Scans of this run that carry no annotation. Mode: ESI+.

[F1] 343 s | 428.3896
107.091:42.0 135.077:39.9 149.088:35.7 171.065:37.8 173.012:32.2 226.950:42.0 315.175:100.0 317.198:38.5 322.122:39.2 345.180:33.6
358.270:46.9 361.233:61.6 371.055:39.2 376.143:42.0 385.708:32.9 397.671:35.7 399.951:32.9 407.728:35.0 410.139:36.4 414.729:38.5
426.214:76.9 426.719:35.7

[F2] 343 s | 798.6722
105.036:58.2 264.073:70.1 283.113:68.6 311.049:74.6 344.164:67.2 371.162:64.1 377.166:58.2 386.204:68.6 407.178:58.2 415.714:61.2
421.229:74.6 436.283:79.1 458.175:65.7 460.220:100.0 480.276:79.1 510.304:76.1 532.181:64.1 626.308:59.7 661.358:64.1 737.458:82.1
781.432:74.6 782.457:64.1

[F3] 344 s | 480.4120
477.265:7.8 478.233:100.0 478.786:6.5

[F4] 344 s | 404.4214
138.050:14.9 150.089:15.2 151.074:60.3 152.077:17.0 168.106:14.9 170.083:14.6 185.074:12.9 199.091:14.0 242.922:23.1 279.003:12.6
293.134:14.9 296.204:14.6 300.017:12.9 308.919:12.9 323.771:13.5 330.240:15.2 347.234:12.9 356.265:19.3 366.325:13.5 374.266:100.0
375.265:21.4 377.329:14.0

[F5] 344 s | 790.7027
184.135:27.6 194.117:74.9 212.126:24.4 214.141:38.7 220.168:43.3 228.162:24.4 248.165:26.5 265.201:22.9 283.202:89.2 297.207:30.4
298.220:30.4 311.194:100.0 312.199:39.1 325.209:39.1 326.204:25.8 327.260:21.5 396.285:67.7 424.277:72.8 425.283:38.4 525.323:29.4
564.735:20.8 595.208:20.1

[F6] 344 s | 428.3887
107.050:70.8 134.095:89.2 135.080:75.4 136.082:67.7 149.098:73.8 158.105:63.1 162.060:72.3 176.067:66.2 190.081:100.0 211.115:64.6
225.205:80.0 227.007:72.3 260.188:67.7 359.325:69.3 368.266:69.3 368.904:70.8 369.068:72.3 372.394:64.6 396.251:67.7 412.281:72.3
420.234:73.8 426.252:76.9

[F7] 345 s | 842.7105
96.097:23.5 193.107:17.4 195.100:18.6 226.953:17.0 278.219:21.4 348.181:19.8 368.889:18.6 400.246:25.1 430.922:19.8 447.914:17.4
501.114:18.2 640.157:17.8 678.896:22.3 690.363:32.0 695.409:17.0 771.106:20.6 780.511:18.6 812.477:100.0 813.482:38.9 814.485:21.9
840.464:29.1 840.535:17.4

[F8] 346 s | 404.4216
149.093:53.6 150.094:25.3 151.073:36.6 166.121:37.1 168.105:33.0 170.083:28.3 173.924:29.9 184.085:27.3 226.956:28.3 232.095:24.7
252.913:26.8 265.099:31.4 273.109:32.0 308.140:28.9 341.853:26.3 347.086:33.5 349.935:32.5 365.689:26.8 371.266:28.3 372.253:24.7
374.270:100.0 375.269:37.1

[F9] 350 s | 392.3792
112.079:75.3 132.102:61.0 137.060:59.7 154.068:51.9 192.938:61.0 204.106:70.1 247.161:50.6 262.150:71.4 279.193:50.6 280.198:66.2
281.131:54.5 283.079:50.6 291.127:57.1 295.194:57.1 297.126:55.8 318.781:58.4 327.242:55.8 347.201:63.6 350.192:50.6 353.420:59.7
390.266:100.0 390.305:57.1

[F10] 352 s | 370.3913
78.038:5.1 91.056:4.9 105.068:4.2 123.118:5.2 132.101:16.0 134.104:4.6 189.160:5.8 191.173:4.1 246.108:5.0 292.259:15.3
324.290:4.2 338.267:100.0 339.270:31.6 340.286:5.6 346.156:4.7 346.212:4.4

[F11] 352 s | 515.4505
137.057:85.5 165.056:78.2 201.110:80.0 213.127:65.5 217.057:69.1 245.076:67.3 255.107:90.9 293.024:96.4 318.150:74.6 328.121:78.2
340.141:67.3 349.176:98.2 353.121:69.1 370.680:100.0 372.160:70.9 382.232:98.2 392.234:67.3 415.236:78.2 494.229:80.0 496.342:80.0
512.195:72.8 512.775:69.1

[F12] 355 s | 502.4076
246.078:45.3 249.074:41.7 300.004:38.1 300.190:48.2 316.223:64.8 331.293:38.1 332.315:45.3 429.304:100.0 437.169:52.5 451.285:38.1
465.112:39.6 467.235:44.6 468.239:47.5 469.218:51.1 472.273:48.2 489.310:40.3 496.244:43.2 497.248:40.3 498.255:45.3 499.201:41.0
499.269:59.7 500.753:38.9

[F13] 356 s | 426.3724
135.073:81.1 170.054:65.5 171.038:86.2 175.073:86.2 189.099:74.2 202.996:79.3 210.044:75.9 213.124:72.4 220.102:77.6 224.197:67.2
259.098:69.0 273.099:96.5 293.107:86.2 312.120:84.5 327.145:93.1 347.153:75.9 347.227:77.6 351.090:74.2 359.277:100.0 376.235:69.0
397.242:75.9 400.377:69.0

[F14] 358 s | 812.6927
288.158:22.3 434.223:15.6 579.333:13.6 690.368:16.1 691.371:14.9 693.421:100.0 694.419:47.0 695.412:23.4 704.385:18.8 707.430:14.2
750.479:31.8 751.476:34.4 752.480:15.6 768.453:16.6 769.448:29.1 794.463:36.8 795.476:31.2

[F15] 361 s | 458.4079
131.082:100.0 141.016:62.3 143.081:53.2 146.093:54.5 148.118:75.3 169.010:65.0 184.071:66.2 187.061:58.4 200.045:63.6 218.062:75.3
233.066:71.4 236.212:65.0 296.204:58.4 309.101:67.5 390.257:87.0 392.265:65.0 406.191:67.5 408.271:54.5 424.227:100.0 427.225:57.1
436.092:54.5 441.312:63.6

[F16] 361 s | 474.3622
146.053:47.4 172.095:53.7 173.143:48.4 174.074:49.5 205.159:47.4 215.197:52.6 219.070:50.5 231.135:47.4 278.207:55.8 360.090:87.4
361.098:47.4 405.313:52.6 411.255:68.4 414.255:51.6 424.220:51.6 431.240:68.4 437.256:100.0 440.220:53.7 442.215:72.6 455.317:49.5
472.272:47.4 472.818:55.8

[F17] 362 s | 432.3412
176.069:7.9 180.063:9.8 180.101:52.2 198.110:28.8 358.275:13.1 368.253:11.4 384.264:8.5 386.269:40.2 402.302:12.0 404.278:100.0
405.279:14.8 408.279:9.2 430.232:8.6 430.315:9.7

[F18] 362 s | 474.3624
132.881:31.7 142.086:34.5 147.081:33.1 147.115:31.7 149.096:37.2 214.086:41.4 214.918:35.2 217.932:31.7 226.947:35.2 256.960:32.4
316.155:34.5 335.096:35.2 362.084:38.6 386.705:33.1 391.202:31.7 406.079:31.7 424.250:31.7 437.294:31.7 440.226:100.0 442.190:36.6
443.288:37.9 448.221:43.5

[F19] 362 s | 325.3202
159.985:42.7 176.976:62.2 197.908:43.9 227.133:48.8 244.883:42.7 266.936:45.1 273.116:46.3 285.276:50.0 286.312:100.0 287.242:48.8
295.297:86.6 303.292:40.2 323.223:61.0 323.284:57.3

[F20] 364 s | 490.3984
112.995:19.1 182.229:15.5 214.080:18.4 272.143:18.8 278.211:18.0 288.921:30.0 307.096:15.5 323.205:15.9 341.154:20.2 403.193:18.8
415.166:19.8 422.153:19.5 434.216:21.3 441.193:15.5 441.795:17.3 442.218:18.4 456.257:27.1 486.285:20.6 486.483:17.3 488.230:15.5
488.298:100.0 490.401:17.3

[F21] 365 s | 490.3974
133.067:17.4 144.040:14.4 156.036:18.4 159.040:14.4 163.111:16.7 164.106:16.1 193.109:17.0 217.045:14.4 232.096:16.7 250.116:18.4
282.915:14.4 313.267:15.1 393.278:15.4 401.162:14.8 410.928:14.4 411.400:14.4 419.715:14.4 429.857:14.4 439.226:15.4 446.246:22.3
488.295:100.0 488.410:18.0

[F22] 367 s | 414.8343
105.069:69.8 121.103:71.2 157.022:79.4 185.060:69.8 204.075:82.2 217.121:68.5 233.075:93.1 241.145:69.8 249.094:78.1 263.106:91.8
287.904:84.9 315.185:72.6 344.255:78.1 349.172:75.3 353.660:68.5 357.178:76.7 361.245:83.5 374.173:68.5 380.217:100.0 381.243:91.8
384.235:69.8 412.231:86.3

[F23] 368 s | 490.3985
95.089:23.9 194.084:23.9 216.097:23.9 216.923:24.5 218.920:23.4 226.947:25.0 308.210:23.9 313.274:58.5 324.079:24.5 324.807:23.9
330.161:26.6 386.146:27.7 392.277:29.3 397.766:25.5 401.182:27.7 414.733:33.0 426.296:23.9 437.706:27.7 454.294:26.1 468.222:31.4
470.312:26.6 488.292:100.0

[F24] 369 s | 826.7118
257.183:22.8 305.216:25.4 364.207:37.5 379.163:22.3 414.725:26.4 415.223:100.0 448.259:29.4 461.251:22.3 537.357:24.4 669.427:22.8
704.380:47.2 705.391:47.2 707.435:45.2 708.436:27.4 709.389:22.3 709.548:22.8 766.509:29.4 782.464:30.4 783.461:24.4 784.422:22.8
808.488:43.1 810.479:39.6

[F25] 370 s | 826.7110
364.192:22.3 401.242:33.9 415.714:30.3 612.340:35.7 614.304:24.1 662.356:23.2 679.445:29.0 704.385:71.9 706.365:24.1 707.442:100.0
708.432:79.5 708.483:25.0 709.390:39.7 709.401:51.3 764.495:77.2 765.493:77.2 778.811:23.2 782.469:63.8 784.477:27.7 808.484:34.8
809.493:61.1 811.758:24.5

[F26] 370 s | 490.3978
163.144:36.2 168.910:36.2 201.052:45.7 233.072:37.1 257.099:87.9 267.040:50.0 326.196:37.9 357.205:37.1 359.061:37.1 367.148:39.7
411.191:38.8 424.200:38.8 429.296:40.5 442.000:39.7 443.206:41.4 444.870:37.9 446.246:41.4 451.340:37.9 471.301:46.6 474.264:50.9
485.017:37.1 488.292:100.0

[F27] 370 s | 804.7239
180.109:5.7 198.111:7.4 214.144:12.0 228.158:8.1 283.200:28.0 297.217:18.4 298.218:6.0 311.195:27.2 312.200:6.9 325.210:16.1
364.712:5.4 406.740:6.2 414.724:23.9 415.221:13.1 424.279:30.8 425.279:7.9 438.297:12.2 439.297:6.2 790.498:100.0 791.497:40.7
792.505:10.7 801.469:6.6

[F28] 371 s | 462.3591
207.017:36.7 208.021:5.8 209.013:11.1 278.208:100.0 279.211:14.3 436.256:12.5 437.264:4.3

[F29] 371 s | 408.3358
129.053:19.9 139.094:22.0 143.126:20.3 150.127:19.1 157.021:19.9 214.135:24.9 220.166:19.1 261.148:20.8 266.111:19.5 302.178:19.9
336.203:61.8 345.671:22.4 347.212:19.1 350.713:20.3 361.242:19.5 378.212:21.2 379.215:19.9 392.747:24.5 393.171:25.7 406.221:26.1
406.269:19.1 406.737:100.0

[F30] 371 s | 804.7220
168.137:9.3 214.142:15.9 228.159:17.9 229.159:10.6 245.182:9.3 278.212:9.1 283.199:67.1 297.216:61.5 298.219:10.2 311.197:23.9
325.210:35.1 326.222:14.5 414.726:24.2 424.280:57.7 425.283:11.4 438.297:22.8 439.294:9.9 539.332:17.1 589.425:9.9 790.494:100.0
791.503:45.2 801.490:10.2

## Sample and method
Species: Cyanobacteria
MS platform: maXis
Preparation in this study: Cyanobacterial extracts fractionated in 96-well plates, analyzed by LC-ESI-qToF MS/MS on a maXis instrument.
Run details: method: LC-ESI-qToF MS/MS, maXis
Title: Cyanobacteria
Repository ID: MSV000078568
